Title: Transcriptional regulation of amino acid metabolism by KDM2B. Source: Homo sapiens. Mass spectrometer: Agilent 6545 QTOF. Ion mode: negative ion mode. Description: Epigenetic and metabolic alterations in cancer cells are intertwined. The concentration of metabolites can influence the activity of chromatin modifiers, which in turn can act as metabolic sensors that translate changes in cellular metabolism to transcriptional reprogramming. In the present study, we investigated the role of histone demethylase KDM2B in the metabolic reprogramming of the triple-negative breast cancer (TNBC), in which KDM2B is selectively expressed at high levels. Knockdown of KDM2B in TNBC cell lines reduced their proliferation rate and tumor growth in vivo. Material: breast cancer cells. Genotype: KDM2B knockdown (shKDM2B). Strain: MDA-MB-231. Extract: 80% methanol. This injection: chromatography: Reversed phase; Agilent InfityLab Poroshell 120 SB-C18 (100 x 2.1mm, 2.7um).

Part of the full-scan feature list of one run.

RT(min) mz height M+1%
1.85 180.8987 1.3e5 -
1.85 566.1075 1.1e5 19
1.85 576.9103 8.5e4 -
1.85 554.1242 7.0e4 -
1.85 558.0983 5.8e4 25
1.85 157.8620 4.7e4 -
1.85 125.8718 4.6e4 -
1.85 231.0982 4.4e4 -
1.85 504.1076 4.3e4 -
1.85 182.8958 3.6e4 -
1.85 177.8438 3.3e4 -
1.86 162.8380 2.2e5 -
1.86 235.9260 2.0e5 -
1.86 205.8391 1.4e5 -
1.86 500.1195 1.2e5 23
1.86 548.0718 8.1e4 22
1.86 154.0610 7.6e4 -
1.86 131.0337 7.5e4 -
1.86 164.8350 6.9e4 -
1.86 558.8999 5.1e4 -
1.86 350.0438 4.5e4 -
1.86 588.0886 4.0e4 -
1.86 513.5144 3.7e4 -
1.86 217.8647 3.5e4 -
1.86 209.8334 3.5e4 -
1.86 127.8690 3.3e4 -
1.88 358.0763 1.1e5 15
1.88 348.0472 1.0e5 -
1.88 136.9085 5.0e4 -
1.88 221.9023 4.4e4 -
1.89 604.9054 1.4e5 -
1.89 200.0557 7.2e4 -
1.89 388.0660 5.6e4 -
1.90 264.0103 1.9e5 -
1.90 240.0488 1.2e5 -
1.90 111.0185 7.3e4 -
1.90 243.9525 6.8e4 -
1.90 619.1544 5.9e4 -
1.90 245.9494 4.0e4 -
1.91 444.0701 2.8e5 20
1.91 347.0473 2.2e5 -
1.91 567.9157 1.6e5 32
1.91 204.0326 1.4e5 -
1.91 441.1135 1.3e5 -
1.91 147.0093 1.3e5 -
1.91 421.1031 8.7e4 -
1.91 201.9670 8.2e4 -
1.91 286.8818 7.6e4 -
1.91 755.0761 6.8e4 37
1.91 342.0443 6.1e4 -
1.91 234.0599 6.0e4 -
1.91 488.0438 5.1e4 -
1.91 193.0154 4.7e4 -
1.91 311.1008 4.6e4 -
1.92 481.9777 2.0e5 -
1.92 84.9496 1.2e5 -
1.92 213.0122 8.9e4 -
1.92 399.0188 8.9e4 21
1.92 377.0365 7.5e4 -
1.92 163.0047 7.3e4 -
1.92 419.1304 6.5e4 -
1.92 308.0990 6.1e4 -
1.92 255.9049 5.9e4 -
1.92 446.0584 5.8e4 -
1.92 196.8106 5.6e4 -
1.92 427.0258 4.3e4 -
1.92 237.0420 4.3e4 -
1.92 550.0433 3.8e4 -
1.92 238.0385 3.8e4 -
1.92 330.0610 3.8e4 -
1.92 439.1390 3.6e4 -
1.92 593.0426 3.3e4 -
1.94 126.0187 2.2e5 -
1.94 440.0393 1.8e5 -
1.94 231.0301 1.7e5 -
1.94 357.0026 1.6e5 -
1.94 687.9434 1.4e5 35
1.94 439.0315 1.2e5 -
1.94 581.1089 1.2e5 -
1.94 242.0279 1.1e5 -
1.94 190.0170 1.1e5 -
1.94 424.0689 9.0e4 -
1.94 205.0516 9.0e4 -
1.94 146.0253 8.4e4 -
1.94 217.9306 7.1e4 -
1.94 268.9636 6.4e4 -
1.94 82.0283 5.8e4 -
1.94 352.0009 5.5e4 -
1.94 206.0473 4.6e4 -
1.94 591.0644 4.2e4 -
1.94 383.9400 3.9e4 -
1.94 457.1009 3.8e4 -
1.94 575.0925 3.4e4 -
1.95 337.0187 2.0e5 -
1.95 291.8771 8.2e4 -
1.95 289.8806 8.0e4 -
1.95 339.0153 7.7e4 -
1.95 381.9430 7.4e4 -
1.95 657.0141 7.1e4 -
1.95 355.9951 5.9e4 -
1.95 341.0298 5.4e4 -
1.95 224.0170 4.9e4 -
1.95 102.0182 4.9e4 -
1.95 407.9890 4.4e4 -
1.95 312.9976 4.2e4 -
1.95 348.9723 4.2e4 -
1.95 200.8046 4.0e4 -
1.95 203.7985 3.3e4 -
1.96 193.8146 1.5e5 -
1.96 133.0496 1.5e5 -
1.96 137.0342 1.5e5 -
1.96 227.9598 1.1e5 -
1.96 532.4439 4.3e4 -
1.97 201.8015 3.1e5 -
1.97 111.0075 1.4e5 -
1.97 253.9077 9.1e4 -
1.97 211.9957 7.7e4 -
1.97 122.0234 4.3e4 -
1.97 219.0312 4.2e4 -
1.97 209.0035 4.2e4 -
1.97 262.9292 4.1e4 -
1.98 273.9659 1.1e5 -
1.98 85.0281 9.8e4 -
1.98 115.0387 7.6e4 -
1.98 435.1190 3.3e4 -
1.98 298.9054 3.2e4 -
1.98 272.9582 1.1e5 -
1.98 404.0953 6.9e4 27
1.98 126.9348 3.6e4 -
1.99 275.0888 6.1e4 -
2.00 102.9554 3.1e5 -
2.00 94.9235 1.9e5 -
2.00 154.9270 1.7e5 -
2.00 164.9560 1.4e5 -
2.00 157.0107 1.1e5 -
2.00 205.8391 1.0e5 -
2.00 295.0939 8.8e4 -
2.00 213.8885 8.2e4 -
2.00 321.0762 3.9e4 -
2.00 157.8618 3.3e4 -
2.01 92.9266 2.8e5 -
2.01 378.0981 1.8e5 14
2.01 146.9374 1.4e5 -
2.01 132.9450 1.2e5 -
2.01 180.8988 9.8e4 -
2.01 144.0338 8.2e4 -
2.01 225.8971 8.0e4 -
2.01 294.1587 6.8e4 -
2.01 136.9084 4.7e4 -
2.01 338.9884 3.9e4 -
2.01 258.9158 3.6e4 -
2.03 285.1066 8.2e4 -
2.03 253.0961 5.0e4 -
2.03 245.0777 4.5e4 -
2.03 315.0965 3.7e4 -
2.03 187.1081 3.5e4 -
2.04 148.9514 2.6e5 -
2.04 148.0426 7.8e4 -
2.05 649.0988 1.4e5 33
2.05 346.0560 9.5e4 -
2.05 304.0612 7.6e4 -
2.05 569.5579 6.3e4 -
2.05 589.5312 3.6e4 92
2.06 709.1211 2.7e5 26
2.06 655.1092 2.3e5 23
2.06 917.2229 2.0e5 83
2.06 665.0654 1.6e5 29
2.06 585.0222 1.6e5 46
2.06 322.0718 1.6e5 13
2.06 664.0569 9.4e4 -
2.06 102.0547 8.2e4 -
2.06 928.2115 8.2e4 108
2.06 637.5997 7.1e4 84
2.06 731.1030 7.1e4 35
2.06 328.0583 6.5e4 -
2.06 354.0616 6.3e4 -
2.06 287.9813 6.3e4 -
2.06 701.0410 5.4e4 -
2.06 864.6435 5.1e4 82
2.06 203.1027 4.8e4 -
2.06 639.1042 4.5e4 -
2.06 320.0922 4.2e4 -
2.06 789.0889 3.9e4 -
2.06 267.9972 3.4e4 -
2.06 628.1464 3.4e4 -
2.06 596.0145 3.3e4 37
2.06 671.0818 3.3e4 -
2.07 246.0148 3.0e5 8
2.07 170.0449 2.6e5 -
2.07 377.1203 2.5e5 -
2.07 182.9905 1.7e5 9
2.07 286.0335 1.1e5 -
2.07 397.0918 9.5e4 19
2.07 292.0481 7.3e4 -
2.07 231.0142 6.0e4 -
2.07 648.5932 3.6e4 66
2.07 224.0327 3.3e4 -
2.07 453.1130 3.3e4 -
2.07 272.0180 3.3e4 -
2.09 147.0286 1.9e5 -
2.09 146.0447 1.0e5 -
2.09 130.0497 8.5e4 -
2.09 277.0862 5.1e4 -
2.09 360.1420 4.7e4 -
2.09 276.0160 4.3e4 -
2.11 432.1254 2.8e5 17
2.11 359.0730 1.5e5 -
2.11 452.0993 8.1e4 -
2.11 391.1126 6.9e4 -
2.11 311.0501 6.4e4 -
2.12 319.0788 2.6e5 -
2.12 111.0185 2.2e5 -
2.12 357.0550 2.0e5 -
2.12 325.9970 1.7e5 -
2.12 212.0557 1.7e5 -
2.12 341.0385 1.5e5 -
2.12 299.0374 1.3e5 -
2.12 399.0988 1.2e5 -
2.12 278.0432 1.2e5 -
2.12 218.0395 1.2e5 -
2.12 150.0548 1.1e5 -
2.12 346.1262 1.1e5 -
2.12 372.1053 9.5e4 -
2.12 327.0237 9.3e4 -
2.12 451.0366 9.3e4 -
2.12 586.1778 9.3e4 -
2.12 228.0873 8.9e4 -
2.12 441.0809 8.7e4 -
2.12 370.9945 8.4e4 -
2.12 461.0655 8.3e4 -
2.12 333.0935 7.6e4 -
2.12 264.0278 7.3e4 -
2.12 596.1350 6.7e4 -
2.12 542.2146 6.1e4 -
2.12 253.9989 6.1e4 -
2.12 269.0588 5.9e4 -
2.12 230.0663 5.7e4 -
2.12 324.9889 4.6e4 -
2.12 453.0349 3.6e4 -
2.13 300.0256 1.3e5 24
2.13 739.9762 9.6e4 30
2.13 265.0499 9.5e4 -
2.13 110.0234 8.7e4 -
2.13 316.0416 8.6e4 -
2.13 245.0776 5.6e4 -
2.13 310.0249 5.0e4 -
2.13 284.0581 4.6e4 -
2.13 84.9496 4.5e4 -
2.13 641.1323 4.5e4 42
2.13 730.0911 3.8e4 -
2.13 160.0288 3.5e4 -
2.13 166.0135 3.4e4 -
2.13 545.1001 3.4e4 -
2.13 327.9972 3.2e4 -
2.14 435.1186 3.0e5 15
2.14 418.0409 5.5e4 -
2.14 440.0221 3.2e4 -
2.16 247.0391 1.8e5 -
2.16 187.1079 3.9e4 -
2.17 185.0060 3.2e5 -
2.17 330.0356 1.9e5 -
2.17 332.0321 6.8e4 -
2.17 88.0025 5.3e4 -
2.18 257.0280 1.1e5 -
2.18 378.0964 9.7e4 21
2.18 216.9436 7.2e4 -
2.18 214.9958 6.6e4 -
2.18 236.9779 6.2e4 -
2.18 190.0011 5.6e4 -
2.18 261.9416 4.6e4 -
2.19 277.8607 2.8e5 5
2.19 281.8549 8.4e4 -
2.19 241.8842 5.5e4 -
2.19 243.8811 3.6e4 -
2.21 342.1194 2.6e5 20
2.21 173.0058 9.2e4 -
2.21 272.8725 7.0e4 -
2.21 259.0051 6.1e4 -
2.21 288.1199 6.0e4 -
2.21 308.8492 5.6e4 -
2.21 274.8694 4.9e4 -
2.21 310.8460 4.9e4 -
2.22 245.1141 1.4e5 -
2.22 325.0651 4.1e4 -
2.23 132.9450 1.1e5 -
2.23 192.0691 3.4e4 -
2.24 201.8015 2.2e5 -
2.24 193.8148 1.1e5 -
2.24 213.8886 8.2e4 -
2.24 136.9086 5.7e4 -
2.24 594.8779 3.3e4 -
2.25 147.0289 3.1e5 -
2.25 207.8360 2.7e5 -
2.25 180.8987 1.4e5 -
2.25 198.9359 1.1e5 -
2.25 178.0163 9.3e4 -
2.25 215.8678 9.0e4 -
2.25 231.1350 4.9e4 14
2.25 182.8957 4.6e4 -
2.25 219.9306 4.5e4 -
2.26 205.8391 2.8e5 -
2.26 221.8513 1.1e5 26
2.26 229.8816 3.6e4 -
2.27 173.0923 1.2e5 -
2.27 209.8333 8.4e4 -
2.27 258.9157 4.1e4 -
2.28 225.8970 1.1e5 -
2.28 118.0497 9.2e4 -
2.28 217.8651 6.1e4 -
2.28 139.0059 6.1e4 -
2.28 198.8076 5.4e4 -
2.28 192.9283 4.8e4 -
2.29 521.9842 2.2e5 -
2.29 189.0205 1.6e5 -
2.29 170.8698 5.5e4 -
2.29 219.0317 3.6e4 -
2.31 342.0744 2.8e5 11
2.31 217.1187 5.3e4 -
2.31 418.0711 4.5e4 -
2.31 795.1798 3.8e4 27
2.31 278.0176 3.6e4 -
2.32 386.0957 1.1e5 32
2.32 336.0875 5.1e4 14
2.33 229.0825 6.1e4 -
2.34 257.0781 2.5e5 -
2.34 160.8409 2.1e5 6
2.34 198.0742 2.0e5 9
2.34 406.1044 1.7e5 14
2.34 513.0978 1.5e5 22
2.34 265.9886 1.5e5 8
2.34 361.1067 1.4e5 14
2.34 258.1459 1.3e5 11
2.34 689.9968 1.2e5 28
2.34 146.0255 1.1e5 -
2.34 218.0305 8.0e4 -
2.34 491.1933 7.7e4 18
2.34 360.0995 7.4e4 -
2.34 98.9476 6.8e4 -
2.34 260.0456 5.6e4 -
2.34 166.0267 5.5e4 -
2.34 284.0258 5.3e4 -
2.34 123.0083 5.2e4 -
2.34 294.9233 4.9e4 -
2.34 203.0337 4.8e4 -
2.34 219.0269 4.8e4 -
2.34 234.0790 4.5e4 -
2.34 162.0762 4.4e4 -
2.34 217.0345 4.2e4 -
2.34 255.9598 4.1e4 -
2.34 202.0375 3.6e4 -
2.34 127.0388 3.5e4 -
2.34 196.0736 3.3e4 -
2.34 365.1024 3.3e4 -
2.36 290.9293 1.5e5 8
2.36 144.0338 1.2e5 -
2.36 275.0099 9.5e4 -
2.36 162.9854 7.3e4 -
2.36 254.9519 4.5e4 -
2.36 264.9813 3.9e4 -
2.36 353.0785 3.5e4 -
2.36 305.0202 3.4e4 -
2.36 245.1141 2.2e5 11
2.36 231.0983 8.9e4 9
2.36 120.0143 4.2e4 -
2.39 190.0171 2.0e5 -
2.39 219.0316 3.5e4 -
2.40 309.1094 1.3e5 16
2.40 235.0719 6.6e4 -
2.41 451.1024 1.2e5 15
2.41 441.0741 8.6e4 -
2.41 481.0919 4.7e4 -
2.42 321.0490 1.2e5 11
2.42 348.0875 3.6e4 -
2.43 209.8333 5.9e4 -
2.44 205.8391 2.1e5 -
2.44 146.9375 1.8e5 -
2.44 201.8015 1.8e5 -
2.44 193.8147 1.0e5 -
2.44 225.8970 9.9e4 -
2.44 198.9359 9.8e4 -
2.44 604.9053 9.0e4 -
2.44 215.8678 8.8e4 -
2.44 223.8484 7.9e4 -
2.44 576.9107 5.3e4 19
2.44 213.8885 5.2e4 -
2.44 217.8648 4.8e4 -
2.44 198.8076 4.3e4 -
2.44 188.0245 3.7e4 -
2.45 219.9306 4.1e4 -
2.46 579.0285 1.3e5 -
2.46 262.1294 4.7e4 -
2.48 292.0433 5.2e4 -
2.49 162.9854 8.1e4 -
2.49 188.0450 5.5e4 -
2.50 231.1350 2.6e5 12
2.50 190.9976 2.1e5 -
2.50 198.0742 2.1e5 -
2.50 406.1044 1.9e5 19
2.50 190.0014 1.6e5 -
2.50 265.9886 1.6e5 -
